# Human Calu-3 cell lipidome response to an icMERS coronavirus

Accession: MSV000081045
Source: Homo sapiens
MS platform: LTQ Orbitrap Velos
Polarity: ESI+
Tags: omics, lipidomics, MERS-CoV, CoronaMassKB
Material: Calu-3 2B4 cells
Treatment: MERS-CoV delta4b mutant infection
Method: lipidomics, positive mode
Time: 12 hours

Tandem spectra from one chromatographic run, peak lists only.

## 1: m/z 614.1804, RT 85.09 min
m/z,norm. int.
357.0677,100.0
359.0661,61.0
358.0679,46.0
223.0809,26.5
356.0705,23.2
287.0065,20.9
221.0846,19.9
355.0704,18.3
149.0449,18.1
283.0493,16.2
301.0589,12.6
404.9825,11.7
222.0851,11.2
419.0330,10.5
268.9964,10.2
151.0417,9.3
402.9818,9.2
285.0080,7.8
417.0326,7.7
403.9800,7.6
239.0949,7.2
281.0519,6.1
285.0434,6.1
282.0503,5.8
289.0006,5.7
147.0652,5.6
288.0053,5.2
303.0537,4.7

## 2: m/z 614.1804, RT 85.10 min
m/z,norm. int.
357.0730,100.0
359.0530,64.0
358.0872,48.1
356.0713,22.5
355.1526,17.1
581.2088,13.2
597.4858,12.4
223.0913,6.7
596.5909,6.0
283.1103,5.5
595.6366,4.8
373.2265,4.2
268.9352,4.1
375.1969,3.5
554.3728,3.3
374.3466,3.3
556.4974,3.1
221.0857,2.9
529.2195,2.8
372.3002,2.8
222.0727,2.5
579.4183,2.5
223.9610,2.3
419.1479,2.2
284.0318,2.1
282.0583,2.0

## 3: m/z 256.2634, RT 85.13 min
m/z,norm. int.
239.1789,100.0
238.2071,88.6
196.1584,37.7
214.0929,29.3
182.1775,25.3
180.1253,19.6
167.0529,17.7
197.0741,17.7
240.1399,11.8
228.1822,11.7
215.0805,11.6
88.1081,10.5
229.9440,8.9
155.9676,8.7
154.1309,8.1
142.0845,8.0
184.8449,8.0
138.0922,7.0
149.1184,6.8
181.2059,6.3
183.2116,6.3
195.1026,5.8
175.1825,5.0
112.9702,4.4
224.0500,4.3
197.8621,4.3
105.0035,4.2
200.2416,4.1

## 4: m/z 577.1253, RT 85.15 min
m/z,norm. int.
559.5233,100.0
558.5787,33.5
569.0036,26.3
560.4945,25.2
517.5384,24.5
516.5748,17.0
221.1476,13.0
519.0521,12.8
355.1043,11.7
495.1538,10.8
541.5591,9.4
303.2105,9.0
489.1202,8.7
307.2343,8.2
313.2590,8.0
526.0247,7.7
413.4544,7.5
409.4539,6.7
543.4003,5.9
463.1380,5.8
540.6709,5.6
415.2144,5.6
445.3222,5.5
515.5526,5.5
491.1916,5.3
433.4850,5.3
475.3762,4.9
354.2634,4.8

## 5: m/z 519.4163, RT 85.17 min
m/z,norm. int.
501.4539,100.0
503.1806,57.4
459.4540,32.0
461.1380,29.3
502.3223,28.0
281.0362,24.8
434.1208,15.1
460.3844,14.1
510.8466,12.0
475.4613,11.7
435.1682,10.5
445.4161,10.2
355.1187,9.8
387.2895,9.6
437.0922,8.6
392.8671,8.6
491.7577,8.3
462.2462,8.1
297.0158,7.9
389.6744,7.7
477.3240,7.4
357.3231,7.4
298.9986,7.2
511.5135,7.0
331.2836,6.9
457.3531,6.3
191.1962,6.0
438.2674,5.2

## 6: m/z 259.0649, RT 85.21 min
m/z,norm. int.
241.2418,100.0
216.9960,61.9
199.1330,36.0
157.0499,34.3
242.2169,33.0
175.1012,27.9
215.1433,22.3
201.1180,14.3
203.2417,13.1
214.2632,11.4
212.0293,10.5
231.2512,9.2
205.1888,8.2
243.0853,5.6
135.0023,4.9
156.0261,4.5
108.9936,4.1
82.9209,3.8
153.0813,2.9
171.1055,2.9
90.0763,2.7
216.0340,2.5
139.1227,2.4
115.1535,2.3

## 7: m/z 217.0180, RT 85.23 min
m/z,norm. int.
199.1447,100.0
173.0930,81.8
157.0494,62.2
155.0128,59.0
159.0564,18.0
157.9709,16.2
175.1139,13.6
111.0331,13.5
181.9196,9.8
181.1147,9.6
129.0866,9.4
115.0277,8.7
114.1401,8.1
200.1165,7.0
189.1982,6.9
147.1307,6.1
145.0546,5.2
125.0179,4.9
174.0092,4.4
176.0379,4.0
95.0297,3.7
63.0166,3.5
121.1136,3.2
180.0069,2.8
183.2186,2.4
147.9287,2.1

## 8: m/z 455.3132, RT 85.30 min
m/z,norm. int.
437.4776,100.0
395.2269,40.6
438.4579,28.6
367.2967,19.4
373.2404,18.6
371.1609,18.1
396.0828,17.0
419.4058,15.6
359.3102,14.7
273.2704,12.8
283.2110,11.9
397.3311,11.4
370.1914,10.7
323.2839,10.5
309.3147,9.7
412.2566,9.3
381.2892,9.3
315.2689,9.1
325.2762,8.3
339.2746,8.2
379.3776,7.7
335.2482,7.4
329.3330,6.3
383.3071,6.1
286.7517,6.0
349.1217,6.0
281.1461,5.5
372.2898,5.5

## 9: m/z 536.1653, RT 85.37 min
m/z,norm. int.
281.0514,100.0
299.0620,66.6
415.0371,46.6
149.0450,43.2
344.9768,15.3
341.0179,15.1
147.0658,14.8
221.0845,13.9
326.9662,12.5
359.0287,10.5
223.0639,9.9
167.0556,5.3
239.0953,3.7
225.0431,2.8
355.0691,2.6
503.1091,2.5

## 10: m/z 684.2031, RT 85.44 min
m/z,norm. int.
341.0179,100.0
359.0289,73.8
355.0704,64.5
221.0845,44.5
429.0887,39.5
149.0450,27.1
225.0432,26.9
281.0515,18.4
400.9843,16.6
285.0099,16.2
239.0952,14.9
299.0620,13.5
266.9991,8.8
147.0658,8.3
207.0326,8.0
223.0637,6.9
475.0032,5.8
167.0551,3.6
418.9958,3.4
415.0365,3.2
295.1032,2.9
489.0558,2.2

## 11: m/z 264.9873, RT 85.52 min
m/z,norm. int.
222.9770,100.0
264.9872,82.6
223.9782,75.3
224.9790,24.9
221.9928,6.3
247.2418,3.0

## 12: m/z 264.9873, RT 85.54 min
m/z,norm. int.
247.2431,100.0
229.2525,12.0
149.1349,9.2
205.1172,8.7
207.2430,6.7
223.2285,6.4
219.2778,6.1
109.1077,6.0
181.2101,5.8
248.2108,5.2
164.9950,5.0
137.0627,5.0
193.1776,4.6
123.0809,4.4
151.1656,4.4
177.1694,4.3
173.1594,4.3
191.2051,3.9
209.1616,3.9
221.2580,3.9
246.2563,3.7
153.1201,3.4
80.9997,3.3
159.0363,3.0
163.0836,2.7
97.0429,2.7
195.1667,2.5
139.0730,2.5

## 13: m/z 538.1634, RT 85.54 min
m/z,norm. int.
283.0484,100.0
417.0349,86.0
281.0512,83.9
149.0449,71.4
301.0591,69.9
299.0619,55.8
282.0516,36.5
300.0619,23.8
346.9736,22.8
343.0155,20.8
151.0416,20.6
147.0659,20.5
328.9630,17.3
221.0847,13.4
282.2793,13.2
478.8662,12.4
416.0365,12.0
361.0259,11.9
223.0682,11.8
415.0359,11.6
419.8524,11.4
344.9765,10.7
150.0436,9.0
326.9671,8.3
341.0177,8.1
167.0558,7.7
342.0180,7.0
345.9755,6.9

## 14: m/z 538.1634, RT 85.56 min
m/z,norm. int.
521.1809,100.0
505.2070,37.2
283.0928,9.8
281.1471,9.7
282.1902,5.2
504.2928,3.0
519.5165,2.7
301.0590,2.1

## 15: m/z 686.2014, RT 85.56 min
m/z,norm. int.
343.0161,100.0
341.0172,95.2
149.0450,87.8
361.0261,87.6
221.0844,74.5
359.0289,69.0
225.0432,65.1
342.0179,55.4
360.0298,44.1
285.0100,39.4
223.0806,34.0
357.0682,33.1
281.0513,30.7
355.0690,30.2
287.0077,25.9
402.9856,23.9
239.0961,22.8
222.0853,21.6
266.9989,20.9
283.0481,19.0
356.0702,18.7
207.0327,18.6
227.0383,18.1
400.9828,16.5
147.0658,16.3
286.0116,15.5
299.0623,15.4
167.0556,14.7

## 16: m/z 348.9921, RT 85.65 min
m/z,norm. int.
288.9844,100.0
331.2637,43.8
227.2099,38.8
104.9921,38.6
252.1364,26.4

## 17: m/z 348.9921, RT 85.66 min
m/z,norm. int.
331.2997,100.0
289.1922,54.5
267.0957,32.2
313.2552,26.8
291.1734,20.0
166.9169,13.2
305.3389,12.6
251.2769,12.6
307.2479,12.1
239.2385,11.4
123.1470,9.9
179.0927,9.7
235.1408,8.6
177.2093,8.5
245.0106,8.5
271.0831,6.4
221.1620,6.3
193.1185,6.0
288.2544,5.9
113.1367,5.9
183.1792,5.8
187.0262,5.7
149.0155,5.2
257.3062,5.1
203.1725,5.1
286.3125,4.2
319.3653,3.9
340.8743,3.7

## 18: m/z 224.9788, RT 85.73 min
m/z,norm. int.
207.1151,100.0
165.1939,24.1
179.0845,23.4
151.0465,19.9
189.1615,16.2
168.1124,13.5
183.9005,12.9
208.1736,12.3
161.0987,9.3
197.1416,8.0
139.0823,7.5
167.0558,6.4
124.1345,5.7
123.0868,5.5
169.0793,5.5
162.9414,4.1
137.1180,4.0
159.1662,4.0
68.9400,3.9
135.1026,3.4
166.1039,3.2
209.1832,3.0
110.0924,3.0
109.1197,2.9
156.2044,2.8
107.0565,2.7
211.0500,2.6
140.0591,2.5

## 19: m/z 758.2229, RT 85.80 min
m/z,norm. int.
184.0734,100.0
281.0514,49.7
299.0616,36.7
149.0449,29.4
341.0181,28.8
359.0287,26.5
415.0370,24.5
221.0844,23.8
355.0701,21.3
225.0434,12.2
147.0661,9.3
344.9754,8.4
239.0951,6.6
285.0071,5.4
429.0849,4.2
475.0046,4.0
326.9678,3.9
167.0564,3.9
417.3376,3.0
574.5583,2.8
648.2242,2.7
480.0315,2.7
194.0125,2.6
116.9839,2.6
266.9968,2.6
606.7940,2.6
733.7524,2.5
324.0489,2.4

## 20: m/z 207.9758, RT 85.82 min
m/z,norm. int.
207.9763,100.0
166.0870,3.9
162.1283,1.3
150.0086,1.3
127.8354,1.2
206.2214,1.2
190.9832,1.2
111.8875,1.0

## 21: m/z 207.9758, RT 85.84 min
m/z,norm. int.
190.0958,100.0
191.1576,77.1
150.9637,70.7
166.9509,54.2
148.0185,51.9
180.1439,40.1
193.0317,37.5
166.0228,34.9
102.0934,18.3
164.0132,18.0
138.1826,17.7
124.1072,17.1
109.0449,13.8
162.1871,8.8
181.0657,8.2
172.0589,7.9
149.0845,6.7
161.1659,6.4
179.0912,6.3
96.9675,5.8
193.8820,4.4

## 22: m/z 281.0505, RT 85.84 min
m/z,norm. int.
281.0514,100.0
264.2396,3.6
245.2269,2.1
246.2304,1.8
265.0245,1.3
109.1012,1.1
118.0155,0.9
104.0022,0.8
121.8876,0.8
263.1916,0.8
205.8065,0.8
190.1155,0.8
131.0028,0.7

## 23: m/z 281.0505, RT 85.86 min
m/z,norm. int.
263.1605,100.0
264.1608,50.0
221.1006,23.4
246.2224,22.7
179.0340,19.7
223.1696,14.3
235.1323,14.1
193.1219,13.0
245.2930,12.9
207.0853,9.7
153.1318,9.5
239.2258,6.9
217.1587,5.9
222.0775,5.8
209.1689,5.2
203.0953,4.7
225.0916,4.4
139.0205,4.3
167.1555,4.2
251.1671,4.1
189.0524,4.0
210.1446,3.6
163.0562,3.4
132.9969,3.4
81.0887,3.3
169.1934,3.2
151.0759,3.0
205.0555,2.5

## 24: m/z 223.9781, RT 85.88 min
m/z,norm. int.
163.9099,100.0
206.2023,89.9
207.1231,41.5
207.9735,37.4
181.8959,37.2
116.1070,35.2
167.1902,27.3
179.1888,18.2
149.1708,12.1
148.1905,11.5
165.1157,10.1
124.1638,8.9
168.2165,8.9
189.2129,7.8
182.9633,7.5
152.0809,7.3
178.1356,6.4
107.9648,6.3
180.0965,5.9
152.9903,5.5
124.9936,5.1
177.0830,4.2
150.1301,4.1
113.1136,3.8
140.0768,3.6
194.9995,3.5
209.9481,3.0
139.1795,2.4

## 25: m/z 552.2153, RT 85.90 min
m/z,norm. int.
535.3432,100.0
534.7270,83.5
496.4147,28.8
445.2042,24.1
371.1322,23.6
221.0240,23.2
470.4062,18.2
296.2843,16.2
533.4580,13.1
223.0591,12.2
297.1638,11.8
352.4219,8.8
492.4238,8.0
370.1446,7.6
369.1767,7.5
444.3730,7.5
222.0707,6.7
239.0927,6.3
495.4296,5.9
491.3640,5.6
494.5497,5.1
467.3904,4.4
270.3112,3.5
535.9943,3.4
508.5651,3.3
240.2407,3.0
263.0758,2.8
506.5077,2.7

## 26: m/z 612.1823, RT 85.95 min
m/z,norm. int.
357.0676,100.0
355.0702,66.2
356.0704,43.1
221.0844,39.9
402.9822,20.8
281.0512,20.2
149.0449,19.7
285.0098,19.7
287.0068,16.3
223.0807,14.6
283.0488,14.5
299.0614,13.4
417.0345,13.2
239.0950,12.2
266.9994,11.4
222.0851,11.2
301.0593,10.9
286.0101,8.8
282.0514,8.6
268.9963,8.4
147.0654,6.8
420.9936,5.6
400.9829,5.4
151.0418,5.2
300.0622,4.8
416.0373,4.4
241.0914,4.3
401.9861,4.2

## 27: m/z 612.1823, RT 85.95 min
m/z,norm. int.
357.0630,100.0
355.0741,55.6
356.0772,33.0
579.1697,8.5
595.1285,6.4
373.0814,4.7
221.0095,3.5
280.9959,2.8
283.0966,2.8
371.2072,2.4
223.0269,2.1

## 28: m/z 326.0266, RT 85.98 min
m/z,norm. int.
266.9896,100.0
224.9790,74.6
266.0056,38.4
223.9782,6.3
222.9941,3.4
233.0368,2.0

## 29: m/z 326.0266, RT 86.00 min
m/z,norm. int.
266.0419,100.0
267.0560,78.7
308.2410,47.7
307.3050,18.7
309.3295,13.5
284.2216,8.7
241.0750,7.6
280.2568,6.6
244.0216,5.9
252.2253,5.8
251.0683,5.7
123.1001,5.3
305.7150,5.1
291.3093,4.9
269.1548,4.0
268.1864,3.7
127.1020,3.2
238.0926,2.9
299.1246,2.8
264.2810,2.7
212.2490,2.7
194.0791,2.7
223.2417,2.6
281.2282,2.6
111.0896,2.4
167.1882,2.3
86.1086,2.3
278.3141,2.2

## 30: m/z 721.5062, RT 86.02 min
m/z,norm. int.
703.6885,100.0
661.2104,56.7
704.6807,37.0
662.2014,34.0
633.6657,25.9
635.7045,23.7
663.4742,21.6
655.0688,17.8
637.2891,16.2
645.7609,16.0
184.0422,15.1
705.5112,14.6
701.2047,13.6
640.1217,11.8
437.0049,11.2
685.2909,9.9
487.3416,8.8
694.7321,8.7
575.5355,8.3
535.4348,8.2
638.9866,8.2
351.3713,8.2
607.6805,8.2
675.5449,7.9
636.4929,7.3
494.3413,6.9
571.7276,6.8
417.3959,6.8

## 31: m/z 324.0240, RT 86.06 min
m/z,norm. int.
265.0106,100.0
264.0376,83.4
306.3362,60.0
307.2233,25.4
266.1487,18.4
268.2793,11.5
278.3477,9.5
239.1216,8.4
193.1649,8.3
167.1628,7.7
282.1763,7.5
181.0538,7.5
259.7640,7.1
223.2534,6.9
243.0926,6.8
287.2065,6.7
139.1240,6.4
137.1076,6.2
171.0356,6.2
195.1597,6.1
288.3515,6.1
247.1463,6.1
249.9496,6.0
209.1300,6.0
262.2837,5.9
194.0749,5.7
150.1728,5.2
289.1819,5.2

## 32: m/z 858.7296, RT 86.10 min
m/z,norm. int.
183.9664,100.0
841.0165,12.5
799.7693,10.6
798.8412,5.0
471.3356,3.4
801.2520,3.4
841.8702,3.1
815.1531,3.1
553.3517,2.8
575.0510,2.8
587.6435,2.8
773.4728,2.5
607.2831,2.5
777.0676,2.4
420.3641,2.4
840.2122,2.3
812.9924,2.1

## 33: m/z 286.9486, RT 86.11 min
m/z,norm. int.
104.9922,100.0
177.0677,31.7
160.9758,3.8
224.9635,3.0
204.9589,2.9
204.9726,2.9
250.8012,2.6
182.8461,2.5
160.1498,2.2
191.1346,2.0
93.0401,2.0

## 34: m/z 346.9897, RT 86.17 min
m/z,norm. int.
329.3099,100.0
330.2195,27.9
305.2825,27.8
311.3243,27.2
275.0849,23.1
287.1969,20.7
237.2142,20.7
289.2699,20.0
261.1722,19.9
283.1840,18.2
263.0614,17.5
230.9212,16.9
123.0930,13.5
285.1959,12.4
306.1404,11.3
228.1671,11.3
259.0993,11.0
137.9813,10.5
193.0822,10.2
319.3907,8.8
262.0364,8.6
203.1196,8.2
147.0882,7.4
187.0116,7.3
161.0466,7.0
177.1507,6.6
291.2533,6.4
235.1326,6.0

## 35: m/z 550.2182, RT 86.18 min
m/z,norm. int.
221.0846,100.0
225.0431,33.3
149.0450,32.6
239.0953,29.0
281.0512,25.7
295.1032,22.0
299.0624,17.8
207.0327,14.9
369.1221,10.9
147.0656,9.4
355.0693,5.9
167.0554,3.2
209.0114,3.1

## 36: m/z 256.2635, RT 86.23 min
m/z,norm. int.
238.1711,100.0
239.1709,54.6
214.1768,26.0
198.0619,22.7
196.1078,17.1
137.0549,17.0
180.0428,13.9
179.1259,11.5
210.1845,11.2
237.2718,11.2
145.0714,10.2
181.0829,10.2
197.1383,9.6
215.0519,9.2
117.1125,8.2
112.1158,7.2
200.1740,6.9
199.1719,6.5
164.0615,6.3
141.1170,6.2
240.2506,6.1
169.0689,5.7
212.2057,5.4
152.9166,5.4
221.1186,4.7
167.1936,4.2
228.1723,4.0
221.9118,3.9

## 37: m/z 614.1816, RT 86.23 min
m/z,norm. int.
357.0676,100.0
359.0655,74.6
358.0677,37.7
221.0846,27.7
223.0806,26.9
356.0705,26.3
287.0067,19.8
355.0691,18.8
149.0450,18.5
283.0488,18.0
404.9803,15.1
222.0851,12.8
301.0595,12.4
268.9962,10.6
419.0319,9.9
151.0414,9.6
417.0379,9.1
402.9825,8.8
285.0107,8.3
403.9830,7.9
286.0091,7.5
282.0512,7.0
418.0365,6.3
147.0655,6.3
281.0515,6.1
239.0955,5.9
303.0564,5.8
289.0047,5.8

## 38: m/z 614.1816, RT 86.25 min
m/z,norm. int.
357.0757,100.0
359.0496,70.5
358.0379,57.6
355.1021,22.8
356.0790,21.3
597.3619,16.9
596.7151,11.6
581.2403,9.0
283.0205,8.1
373.1537,7.0
375.1016,6.6
374.2726,3.9
556.3982,3.9
222.9957,3.8
554.2780,3.7
606.3528,3.5
580.6188,3.0
595.5850,3.0
532.7580,2.9
221.0958,2.3
419.0609,2.3
359.9507,2.3
415.3110,2.2

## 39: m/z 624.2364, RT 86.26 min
m/z,norm. int.
221.0845,100.0
225.0431,49.0
295.1031,33.8
149.0450,31.8
281.0513,31.7
239.0951,30.1
299.0619,20.1
207.0324,19.4
147.0657,10.2
369.1222,7.9
355.0708,7.7
359.0280,3.0
313.1184,2.9
209.0106,2.4
167.0546,2.2

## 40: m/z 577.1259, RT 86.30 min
m/z,norm. int.
559.5336,100.0
568.8557,30.0
560.5237,25.4
519.3851,23.6
517.5195,23.5
558.5998,22.7
495.1273,14.3
541.5295,14.0
492.3153,13.7
265.2808,12.9
221.1394,10.1
415.1187,9.0
413.3810,8.7
533.5524,8.5
515.7371,7.1
239.1847,7.1
520.3962,6.8
259.1625,6.5
293.2319,6.5
382.3549,6.2
531.6005,6.1
349.3194,6.1
355.1835,6.1
518.3917,6.0
447.5050,6.0
278.1910,5.7
407.2026,5.7
391.2761,5.3

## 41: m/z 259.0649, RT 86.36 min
m/z,norm. int.
241.1356,100.0
217.0051,97.5
242.1043,91.4
215.0820,67.6
199.1857,63.4
157.0415,53.3
175.1813,41.6
185.1413,38.6
203.1935,35.7
177.0426,25.8
243.2779,21.3
196.0807,16.3
214.1971,15.9
153.0711,13.3
205.0373,12.8
183.0571,12.5
197.0032,12.2
159.0298,9.6
173.1929,9.3
149.8683,9.3
200.0919,9.1
224.1012,9.0
193.0276,7.4
218.0052,6.7
108.9694,5.7
72.0475,5.0
178.1007,4.9
200.8737,4.6

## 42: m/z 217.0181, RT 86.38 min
m/z,norm. int.
173.0697,100.0
199.1091,96.1
157.0329,91.0
155.1502,88.8
158.0642,33.1
59.0545,21.4
199.8895,18.6
161.1006,15.5
175.0332,14.9
183.1603,11.5
171.9622,10.7
111.1167,9.1
159.0121,8.7
181.0802,7.4
182.0983,6.5
160.1071,3.4
138.9554,3.2
128.1367,2.7
190.1202,2.3
140.1071,2.1

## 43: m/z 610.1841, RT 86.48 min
m/z,norm. int.
355.0703,100.0
221.0845,31.0
285.0099,20.4
281.0514,19.3
400.9850,14.8
149.0450,13.3
299.0620,13.0
266.9993,10.8
415.0371,10.1
239.0952,8.8
147.0657,4.5
418.9957,4.2
344.9769,3.3
326.9662,2.7
489.0560,2.1
225.0429,2.1

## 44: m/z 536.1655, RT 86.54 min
m/z,norm. int.
281.0513,100.0
299.0619,68.3
415.0370,49.6
149.0449,47.0
344.9766,15.4
147.0657,14.6
341.0178,14.0
221.0845,13.6
326.9660,11.8
223.0637,11.1
359.0288,10.2
167.0555,5.8
239.0949,4.1
225.0436,2.8
355.0697,2.1

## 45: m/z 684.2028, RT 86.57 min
m/z,norm. int.
341.0179,100.0
359.0288,71.0
221.0845,48.1
149.0449,42.2
225.0431,35.8
355.0703,33.1
285.0099,29.3
281.0515,22.1
400.9850,20.2
266.9991,16.5
207.0324,14.6
239.0952,13.2
299.0618,12.9
147.0659,12.6
324.9868,9.6
223.0638,6.5
429.0889,6.3
418.9942,5.8
167.0555,5.0
475.0029,3.4
344.9764,3.0
209.0123,3.0
569.4049,2.3

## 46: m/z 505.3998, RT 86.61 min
m/z,norm. int.
487.4283,100.0
497.1703,51.3
445.2837,42.0
488.4934,26.1
417.0782,18.3
469.3899,13.8
447.3120,13.5
422.9876,12.6
477.3802,12.0
496.2642,11.9
446.3227,10.2
283.0338,8.6
281.1548,8.5
431.3175,7.8
441.3153,7.0
419.2659,6.4
342.1271,6.2
343.1120,5.7
478.2672,5.7
489.2567,5.2
223.1412,5.2
137.0724,4.8
443.4810,4.8
460.4215,4.8
375.2968,4.8
420.1170,4.5
433.7864,4.4
464.5408,4.0

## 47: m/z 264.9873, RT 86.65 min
m/z,norm. int.
222.9771,100.0
264.9872,79.0
223.9783,73.6
224.9791,25.5
221.9933,6.0
247.2421,3.6

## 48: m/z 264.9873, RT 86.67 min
m/z,norm. int.
247.2440,100.0
223.1339,16.8
205.2403,11.6
137.1335,10.4
246.1190,9.1
209.2044,7.5
177.1385,7.4
163.1085,7.0
248.2444,6.2
193.1760,6.1
81.0556,5.3
151.1312,5.3
83.0247,5.3
135.1308,5.3
237.2663,5.3
190.9892,5.2
229.2054,5.0
219.2480,4.9
201.1774,4.8
95.0732,4.8
109.0806,4.7
139.1393,4.5
195.1795,4.1
173.1194,3.9
121.1617,3.8
149.1809,3.8
136.0905,3.3
181.0281,3.1

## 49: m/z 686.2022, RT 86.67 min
m/z,norm. int.
343.0152,100.0
341.0177,84.1
361.0259,78.7
359.0285,68.2
357.0671,61.0
355.0700,58.2
221.0842,57.3
431.0869,50.6
342.0177,48.6
149.0448,48.5
360.0286,43.8
225.0428,35.3
356.0703,35.1
281.0508,22.1
402.9842,19.6
285.0099,19.3
239.0950,19.2
223.0803,19.0
429.0860,16.0
222.0849,14.7
283.0480,14.4
207.0325,14.4
430.0907,14.1
147.0658,13.3
299.0621,12.5
266.9982,11.8
301.0614,10.9
287.0078,10.4

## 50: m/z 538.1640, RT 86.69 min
m/z,norm. int.
283.0484,100.0
281.0512,90.1
417.0349,88.7
149.0449,69.6
301.0592,69.3
299.0617,63.5
282.0515,38.5
300.0617,26.0
147.0656,25.3
343.0162,24.5
151.0417,19.9
346.9742,19.4
328.9637,17.3
361.0263,16.1
419.8524,15.7
416.0368,14.7
223.0659,14.5
282.2788,14.2
221.0846,13.6
478.8651,13.5
415.0370,12.1
150.0439,7.8
344.9763,7.6
341.0176,7.5
167.0547,7.0
505.1054,6.2
304.9050,5.8
359.0303,5.7

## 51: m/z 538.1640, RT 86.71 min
m/z,norm. int.
521.1287,100.0
505.1731,32.5
283.0160,10.9
281.0987,8.1
282.1140,5.3
301.1264,2.5
299.1111,2.3
504.1038,2.2
519.4537,2.1
